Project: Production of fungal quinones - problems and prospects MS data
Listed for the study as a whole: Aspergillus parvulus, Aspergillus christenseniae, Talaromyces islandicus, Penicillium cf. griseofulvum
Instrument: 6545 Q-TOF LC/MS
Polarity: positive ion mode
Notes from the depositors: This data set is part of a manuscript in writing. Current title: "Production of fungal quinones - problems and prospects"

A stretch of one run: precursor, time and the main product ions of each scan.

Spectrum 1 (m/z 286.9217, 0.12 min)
质荷比,相对强度
105.0707,37
154.0503,30
209.8715,10
227.8841,100
227.9842,8
245.8942,63
247.0345,8

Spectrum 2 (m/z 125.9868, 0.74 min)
质荷比,相对强度
56.9641,11
84.9585,100

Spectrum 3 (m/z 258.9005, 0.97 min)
质荷比,相对强度
122.9244,100
191.0394,11
191.0747,7

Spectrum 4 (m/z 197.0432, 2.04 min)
质荷比,相对强度
69.0690,100
69.9128,31
82.0651,72
83.0609,37
100.0688,63
124.1416,35
136.0744,77
151.1227,35

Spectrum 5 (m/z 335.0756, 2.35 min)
质荷比,相对强度
87.0981,15
90.9241,6
117.0752,18
129.0482,34
132.0813,18
157.9664,2
158.0933,5
159.0959,23
172.0726,13
188.0450,7
216.1120,9
261.0849,24
289.0706,23
289.1188,23
289.1417,4
317.1696,2
318.2538,6
319.0066,10
335.0745,100

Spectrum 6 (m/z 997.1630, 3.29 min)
质荷比,相对强度
216.9972,3
231.0139,49
269.0765,74
388.1258,8
399.1155,4
406.1355,18
433.1209,8
453.0732,6
471.0894,29
481.0684,4
493.0632,3
499.0832,100
499.1731,2
499.5067,3
500.0848,5

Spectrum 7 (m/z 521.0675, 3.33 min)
质荷比,相对强度
90.0530,32
120.0804,100
120.1407,4
121.0134,88
137.0225,36
149.0311,18
153.0662,37
163.0047,36
172.0726,16
178.0628,38
181.0458,23
201.0545,72
203.0296,18
205.0189,8
209.0583,43
219.0270,23
245.0494,56
264.1032,67
279.3183,10
286.0938,24
298.3405,11
314.1187,61
317.2927,11
373.1747,49
414.1005,13
429.1263,74
455.0870,48
463.0446,29

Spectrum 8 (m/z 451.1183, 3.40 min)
质荷比,相对强度
43.0531,27
97.0109,46
125.0060,30
166.0336,34
176.9995,100
193.1216,24
194.0820,50
195.0110,72
197.0905,23
205.0486,32
220.0609,48
233.0300,31
233.0569,34
274.0697,26
283.1844,32
291.0964,79
317.0772,30
334.1383,44
353.1123,81
380.0606,34
381.1077,58
397.0836,49
398.0703,25
415.0974,56
415.1191,32
416.0745,40
433.1061,50
451.1174,59

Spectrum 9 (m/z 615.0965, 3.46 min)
质荷比,相对强度
166.0871,4
178.0624,6
179.9914,4
186.2208,6
193.0662,5
221.0669,5
222.0713,4
231.0155,96
233.0493,6
248.0561,4
251.0668,100
277.0782,4
314.0138,5
323.1097,8
367.0744,4
370.1135,6
385.0869,73
388.1245,13
397.1039,6
399.0016,4
399.1179,12
415.1148,8
453.0767,7
481.0735,73
522.1483,20
561.0568,4
587.0984,13
615.0923,12

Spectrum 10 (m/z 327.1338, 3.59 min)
质荷比,相对强度
116.0694,3
117.0694,4
138.0524,43
151.0207,5
154.9657,7
164.0367,5
177.0446,6
177.1370,4
190.9734,2
202.0958,4
214.0503,23
221.1285,3
230.0785,100
244.0015,7
258.9009,6
279.1509,4
285.0586,2
327.1338,50

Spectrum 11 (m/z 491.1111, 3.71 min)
质荷比,相对强度
44.0473,14
127.0872,3
159.0934,23
170.0795,18
171.0312,21
178.0493,45
183.0291,13
199.0405,41
200.8089,5
201.0637,38
203.0821,26
229.0349,11
235.1098,16
237.0278,13
245.1272,22
249.0855,8
263.0459,21
285.0012,14
319.0359,33
325.1591,15
365.2295,6
367.0878,26
383.1187,100
384.1808,7
399.1109,12

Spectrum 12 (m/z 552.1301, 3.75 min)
质荷比,相对强度
81.0324,5
104.9983,4
122.0266,35
131.0335,4
183.0407,4
188.0360,5
201.0341,6
205.0429,4
211.0210,13
233.0323,5
248.0558,100
249.0317,9
249.0507,4
251.0481,11
269.0579,4
287.0656,5
295.0368,6
329.0760,13
341.0796,6
352.1014,5
396.0930,4
413.0956,17
431.1024,4
454.1037,5
467.0849,4
506.1216,6
516.1071,11
552.1297,20

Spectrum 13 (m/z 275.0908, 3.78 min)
质荷比,相对强度
56.9644,34
69.0688,67
103.0671,8
121.0667,8
151.0071,32
155.0317,29
158.0285,8
161.0787,9
181.0752,100
181.1032,4
183.0923,24
189.0719,54
201.0539,3
216.9440,21
229.1347,75
239.1250,8
247.1138,30
257.0741,11
258.1392,22

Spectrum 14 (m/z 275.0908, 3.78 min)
质荷比,相对强度
42.0331,23
58.9939,32
69.0570,78
70.0719,95
81.9589,15
91.0527,44
119.0672,54
120.0724,41
128.0642,23
131.0568,43
144.0447,26
154.0643,72
156.0703,100
156.1127,5
158.0793,14
161.1087,10
181.0776,51
192.0462,40
198.9308,80
202.0652,24
217.0668,5

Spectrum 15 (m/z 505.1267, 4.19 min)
质荷比,相对强度
80.0566,20
86.0959,10
98.0210,20
106.0735,10
138.1258,40
153.0518,33
173.0704,17
184.0755,16
188.0353,11
213.0574,18
215.0548,52
216.0647,30
228.0610,22
233.9518,24
235.0382,22
259.0614,16
284.0746,22
305.1323,23
306.1146,20
316.1180,30
351.0893,46
363.1005,16
365.1107,18
381.1040,28
397.1393,100
397.2281,16
443.1239,11
459.1642,37

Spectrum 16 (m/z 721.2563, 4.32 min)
质荷比,相对强度
217.0969,3
256.1333,10
273.1607,100
274.1620,2
449.1013,39
450.1053,3
721.2518,8

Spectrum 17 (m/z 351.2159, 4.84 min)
质荷比,相对强度
44.0478,16
98.0618,7
154.8200,9
182.0943,23
186.9938,27
191.0693,21
205.1077,100
236.2625,3
297.1719,7

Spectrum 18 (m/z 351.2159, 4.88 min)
质荷比,相对强度
91.0527,10
95.0838,90
97.0382,17
119.9210,29
180.0942,32
182.0955,80
190.0842,53
193.9907,23
195.1004,20
195.1149,5
205.1073,31
209.0705,100
209.1155,6
212.1003,35
214.1244,49
233.1650,65
233.1810,10
236.0027,64
237.0982,58
275.0787,15
311.1237,50
333.2873,43

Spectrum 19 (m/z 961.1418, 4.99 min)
质荷比,相对强度
197.0266,5
231.0143,50
251.0658,77
252.0679,3
291.0973,2
383.1193,2
387.1196,2
388.1270,8
397.1032,4
399.1193,2
415.1135,13
453.0785,10
463.0616,5
481.0739,100
482.0762,4
711.0812,2
713.1207,3
731.1316,5
961.1360,2

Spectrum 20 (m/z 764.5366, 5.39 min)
质荷比,相对强度
44.0490,16
58.0640,3
67.0540,2
83.0847,3
97.1006,3
137.1315,2
231.1014,2
292.2999,7
310.3104,21
328.3204,30
346.3318,100
347.3331,3

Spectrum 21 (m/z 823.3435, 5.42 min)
质荷比,相对强度
405.1418,100
406.1443,3
441.1875,14
823.3408,20

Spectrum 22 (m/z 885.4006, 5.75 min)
质荷比,相对强度
67.0537,1
84.0437,2
85.0986,1
87.0531,1
196.1109,1
204.0642,1
231.0149,1
323.1231,1
357.1053,1
387.1332,1
389.3342,1
467.3464,1
497.2757,1
550.0936,1
568.1075,3
849.3778,2
851.3556,1
867.3876,14
868.3928,2
885.3989,100

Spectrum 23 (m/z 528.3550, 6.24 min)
质荷比,相对强度
73.0273,2
84.0442,3
88.0384,3
102.0554,3
110.0581,2
154.0511,3
157.0489,3
172.0604,4
336.2914,3
354.2985,6
378.2984,3
420.3110,4
438.3220,27
446.3253,3
464.3354,3
492.3324,13
510.3423,100
511.3444,5
528.3536,4

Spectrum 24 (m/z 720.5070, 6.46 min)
质荷比,相对强度
44.0494,3
60.0439,100
69.0687,3
74.0587,6
81.0695,2
97.1000,2
215.1064,2
252.2679,4
264.2671,5
265.2503,3
270.2794,2
282.2785,28
300.2893,42
318.2997,95
319.3040,3

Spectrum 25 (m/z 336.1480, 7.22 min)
质荷比,相对强度
154.0647,7
155.0732,4
181.0735,8
182.0809,100
195.1056,5
196.1118,94
336.1467,45

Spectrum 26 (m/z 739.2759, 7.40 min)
质荷比,相对强度
190.0469,6
204.0636,23
205.0706,7
373.1154,17
374.1234,69
375.1307,12
387.1313,30
388.1397,100
389.1459,16

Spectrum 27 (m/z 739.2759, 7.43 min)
质荷比,相对强度
373.1162,11
374.1231,5
375.1310,4
387.1320,22
388.1393,9
389.1471,9
739.2739,100

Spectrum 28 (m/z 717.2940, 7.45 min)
质荷比,相对强度
351.1345,5
352.1415,23
365.1487,10
366.1569,100
367.1625,14
717.2908,89

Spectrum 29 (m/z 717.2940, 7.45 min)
质荷比,相对强度
146.0590,2
160.0759,7
182.0805,23
226.1223,4
352.1406,34
365.1486,5
366.1571,100
367.1626,7

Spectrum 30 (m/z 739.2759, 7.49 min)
质荷比,相对强度
204.0638,4
373.1165,49
374.1237,62
375.1307,24
387.1320,100
388.1398,100
389.1473,42
739.2726,20

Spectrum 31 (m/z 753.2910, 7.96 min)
质荷比,相对强度
190.0466,8
204.0638,12
205.0704,3
387.1317,32
388.1397,100
389.1455,15
753.2914,7

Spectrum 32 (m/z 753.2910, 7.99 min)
质荷比,相对强度
204.0606,1
387.1327,32
388.1397,17
388.8011,1
389.1483,6
477.0952,1
712.2521,1
753.2891,100

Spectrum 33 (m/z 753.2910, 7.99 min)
质荷比,相对强度
387.1319,100
388.1396,65
389.1463,23
390.1516,3
753.2896,17

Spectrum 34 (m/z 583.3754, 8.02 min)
质荷比,相对强度
149.1079,3
160.0987,3
161.1069,15
173.1081,8
174.1147,13
175.1230,4
187.1227,8
201.1022,11
231.1855,3
239.1183,7
241.1336,2
243.1867,3
245.2005,3
255.1132,2
257.1288,12
271.2151,3
285.1239,100
286.1281,2
303.1352,12
357.2519,4
383.2689,3
428.3392,4
439.3313,3
454.3552,7
565.3625,2

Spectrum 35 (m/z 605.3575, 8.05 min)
质荷比,相对强度
175.1229,5
197.1049,11
477.3448,100
478.3459,3
587.3485,3
605.3543,18

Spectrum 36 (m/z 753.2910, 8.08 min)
质荷比,相对强度
387.1323,28
388.1393,10
389.1483,10
753.2897,100

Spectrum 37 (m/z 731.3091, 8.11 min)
质荷比,相对强度
365.1498,11
366.1576,64
367.1642,5
731.3082,100

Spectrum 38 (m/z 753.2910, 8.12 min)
质荷比,相对强度
387.1319,100
388.1396,76
389.1471,36
753.2888,16

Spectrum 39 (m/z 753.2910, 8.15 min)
质荷比,相对强度
387.1317,29
388.1390,11
389.1472,9
753.2897,100

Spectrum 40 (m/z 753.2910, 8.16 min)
质荷比,相对强度
387.1319,100
388.1398,74
389.1473,36
753.2882,16

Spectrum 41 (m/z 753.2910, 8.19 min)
质荷比,相对强度
387.1314,100
388.1394,75
389.1469,38
753.2874,17

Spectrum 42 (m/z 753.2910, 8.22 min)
质荷比,相对强度
387.1316,33
388.1392,13
389.1472,11
753.2888,100

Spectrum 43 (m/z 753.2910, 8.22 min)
质荷比,相对强度
190.0473,3
204.0635,14
205.0709,4
387.1309,30
388.1397,100
389.1464,16

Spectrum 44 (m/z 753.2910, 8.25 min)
质荷比,相对强度
387.1316,32
388.1393,11
389.1467,6
712.2484,1
753.2889,100

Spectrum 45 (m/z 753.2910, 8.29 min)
质荷比,相对强度
384.2823,1
387.1305,27
388.1391,12
389.1453,9
753.2884,100

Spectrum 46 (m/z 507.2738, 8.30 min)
质荷比,相对强度
43.0528,52
86.0946,22
95.0834,28
120.0799,26
137.0198,29
145.0944,10
150.1348,37
160.0759,41
186.2213,96
195.0576,28
201.0538,9
219.1490,17
229.1189,27
246.0782,10
263.1438,15
325.1525,9
349.0645,15
359.1846,23
371.1736,32
407.1448,9
507.2701,100

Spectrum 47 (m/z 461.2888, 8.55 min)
质荷比,相对强度
41.0368,35
69.0690,21
98.9847,25
137.0671,7
159.0893,15
165.0554,28
174.0914,15
181.0460,100
181.1754,7
214.1188,17
215.1771,55
234.1277,22
286.0841,22
299.1296,11
319.1923,35
319.2166,8
339.1311,13

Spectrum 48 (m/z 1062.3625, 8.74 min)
质荷比,相对强度
726.2123,100
727.2162,4
1062.3615,81

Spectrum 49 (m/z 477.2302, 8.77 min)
质荷比,相对强度
112.9666,2
126.9815,11
138.0279,3
196.1121,2
233.1143,22
265.0867,2
267.1020,100
459.2170,13
477.2277,88

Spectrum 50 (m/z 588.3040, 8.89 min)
质荷比,相对强度
60.0440,52
102.0908,100
588.3023,22

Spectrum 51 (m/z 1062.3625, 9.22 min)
质荷比,相对强度
726.2130,100
727.2170,10
1062.3612,86
